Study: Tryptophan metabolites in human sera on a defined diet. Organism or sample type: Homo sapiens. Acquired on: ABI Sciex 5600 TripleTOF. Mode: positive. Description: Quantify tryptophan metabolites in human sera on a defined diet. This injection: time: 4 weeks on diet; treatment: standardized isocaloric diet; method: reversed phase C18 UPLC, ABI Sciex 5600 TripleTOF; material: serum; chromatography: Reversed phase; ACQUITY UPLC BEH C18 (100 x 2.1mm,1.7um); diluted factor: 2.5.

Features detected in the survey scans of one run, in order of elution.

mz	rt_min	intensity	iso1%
255.187	7.67	9.1e3	-
317.226	7.67	8.6e3	-
169.103	7.67	1.3e3	-
123.090	7.67	7.8e2	-
195.120	7.71	9.0e2	-
96.969	7.75	2.7e3	-
158.977	7.75	2.6e3	-
361.259	7.75	1.2e3	-
89.946	7.75	1.1e3	-
186.076	7.75	9.8e2	-
352.353	7.75	9.5e2	-
299.180	7.82	2.0e3	-
259.184	7.82	1.5e3	-
198.169	8.17	1.3e4	-
180.156	8.17	2.0e3	-
299.173	8.32	8.3e2	-
139.124	8.36	1.1e3	-
333.183	8.43	3.7e3	-
367.183	8.55	3.8e3	-
299.173	8.55	2.1e3	-
331.244	8.59	4.3e3	-
327.216	8.59	1.2e3	31
233.011	8.63	1.1e3	-
313.198	8.63	8.1e2	18
229.168	8.66	5.0e4	-
269.166	8.66	3.6e4	28
230.171	8.66	1.6e4	22
247.181	8.66	8.5e3	16
171.119	8.66	7.4e3	14
125.107	8.66	3.0e3	-
211.155	8.66	1.9e3	18
228.449	8.66	1.5e3	-
97.109	8.66	1.0e3	-
215.081	8.66	7.8e2	-
234.172	8.70	1.6e3	-
212.186	8.70	1.3e3	-
249.185	8.74	4.6e3	-
200.185	8.74	2.0e3	-
210.171	8.74	1.7e3	-
229.168	8.82	8.0e4	16
269.166	8.82	6.7e4	16
300.100	8.82	7.5e3	20
171.118	8.82	6.2e3	-
247.181	8.82	5.0e3	-
125.107	8.82	3.0e3	-
291.151	8.82	1.4e3	-
341.131	8.82	1.1e3	-
97.109	8.82	9.9e2	-
292.221	8.89	2.7e3	-
314.268	8.93	4.7e3	30
112.965	8.93	1.2e3	-
222.170	9.05	5.2e3	19
200.185	9.05	4.7e3	15
183.156	9.09	2.1e3	-
119.096	9.20	9.3e2	-
124.976	9.24	8.7e2	-
212.187	9.35	1.6e4	19
252.185	9.35	8.0e3	-
295.186	9.35	2.7e3	-
273.200	9.35	7.9e2	-
223.118	9.43	1.0e4	12
201.133	9.43	3.3e3	-
319.237	9.43	8.0e2	-
352.286	9.55	1.8e3	24
236.189	9.55	1.1e3	-
292.222	9.55	8.0e2	32
238.204	9.58	1.5e3	-
216.219	9.58	1.5e3	-
341.233	9.58	1.1e3	-
283.183	9.66	1.2e4	22
243.186	9.66	8.7e3	-
261.199	9.66	4.8e3	-
157.101	9.66	1.7e3	-
225.172	9.70	8.2e2	-
347.271	9.78	6.0e3	-
325.286	9.78	4.0e3	-
328.286	9.81	7.9e2	-
327.216	9.89	7.4e3	21
243.186	9.89	7.0e3	-
283.183	9.89	6.4e3	19
287.218	9.89	4.9e3	21
314.118	9.89	1.0e3	-
263.202	9.93	1.8e4	-
214.203	9.93	3.6e3	-
224.189	9.93	2.3e3	-
225.134	10.01	3.7e3	-
185.136	10.01	2.5e3	-
125.107	10.01	1.2e3	-
315.170	10.01	8.1e2	-
239.152	10.04	7.9e2	-
295.185	10.20	1.2e3	-
383.338	10.20	8.3e2	-
350.271	10.24	8.1e2	-
327.216	10.31	1.1e3	-
277.072	10.39	2.1e4	17
54.012	10.39	1.8e4	-
237.136	10.39	7.0e3	-
215.151	10.39	4.2e3	-
315.170	10.39	3.0e3	-
334.274	10.39	8.3e2	-
236.188	10.43	1.6e4	14
214.203	10.43	1.4e4	14
197.174	10.43	3.9e3	22
179.161	10.43	2.4e3	-
254.201	10.43	1.7e3	-
161.148	10.43	1.4e3	-
213.169	10.43	1.3e3	-
226.204	10.47	2.6e4	19
266.203	10.47	1.4e4	-
359.278	10.47	2.0e3	21
315.253	10.62	1.4e3	-
341.234	10.70	1.8e3	-
339.305	10.70	1.5e3	-
352.287	10.70	1.1e3	-
362.293	10.70	8.2e2	-
387.247	10.73	2.8e3	-
351.230	10.73	2.5e3	-
428.249	10.73	1.5e3	19
342.305	10.73	1.4e3	27
257.202	10.81	1.7e5	23
297.200	10.81	1.6e5	25
275.215	10.81	1.1e5	18
171.119	10.81	1.4e4	-
328.134	10.81	7.1e3	21
239.190	10.81	4.8e3	15
320.279	10.81	4.5e3	-
313.176	10.81	3.9e3	-
125.107	10.81	3.3e3	-
221.177	10.81	1.4e3	-
369.167	10.81	9.7e2	-
227.083	10.81	9.0e2	-
315.170	10.89	4.0e3	25
341.233	10.89	2.4e3	-
301.234	10.89	9.3e2	-
181.105	10.93	1.9e3	-
290.302	10.93	1.8e3	-
246.179	10.96	3.6e3	20
297.201	11.04	1.1e4	-
257.203	11.04	1.0e4	17
277.220	11.04	9.3e3	-
255.235	11.04	8.3e3	-
455.279	11.04	2.1e3	-
415.283	11.04	1.6e3	-
130.978	11.04	1.1e3	-
112.965	11.04	1.0e3	-
397.269	11.04	8.8e2	-
228.220	11.08	1.4e3	-
355.213	11.08	1.2e3	-
238.206	11.08	1.2e3	-
315.215	11.08	1.0e3	-
324.215	11.12	2.1e3	-
96.969	11.12	1.7e3	-
296.292	11.12	1.6e3	-
283.183	11.16	2.8e3	-
158.977	11.16	1.5e3	-
243.185	11.16	1.1e3	-
262.207	11.19	3.2e3	-
240.222	11.19	1.8e3	-
354.303	11.23	1.3e3	-
242.310	11.23	1.3e3	-
124.976	11.23	8.3e2	-
357.322	11.27	1.1e3	-
278.204	11.35	2.1e3	-
397.231	11.35	1.1e3	-
310.273	11.39	1.9e3	-
414.349	11.39	1.3e3	-
354.301	11.39	1.1e3	-
309.202	11.39	9.6e2	-
353.321	11.42	3.1e3	-
296.292	11.46	3.0e3	27
294.275	11.46	9.4e2	32
311.183	11.50	1.7e3	-
441.263	11.54	6.4e3	22
485.295	11.54	4.3e3	27
445.297	11.54	1.7e3	21
336.290	11.58	5.0e3	-
356.323	11.58	2.8e3	-
240.223	11.58	2.5e3	-
329.271	11.58	1.6e3	-
401.264	11.58	1.5e3	23
375.306	11.62	8.0e3	29
353.321	11.62	4.3e3	28
469.297	11.62	1.8e3	26
158.169	11.62	1.6e3	-
310.273	11.62	1.4e3	-
250.206	11.65	8.3e3	19
211.192	11.65	1.8e3	-
193.179	11.65	1.2e3	-
268.218	11.65	1.2e3	-
228.221	11.69	8.2e3	21
229.168	11.73	5.2e3	-
251.153	11.73	1.2e3	-
397.229	11.73	9.4e2	-
266.202	11.73	7.9e2	-
175.166	11.73	7.9e2	-
355.251	11.77	2.6e4	23
315.253	11.77	1.0e4	24
383.249	11.77	1.6e3	15
354.302	11.77	1.3e3	-
336.290	11.81	4.9e3	32
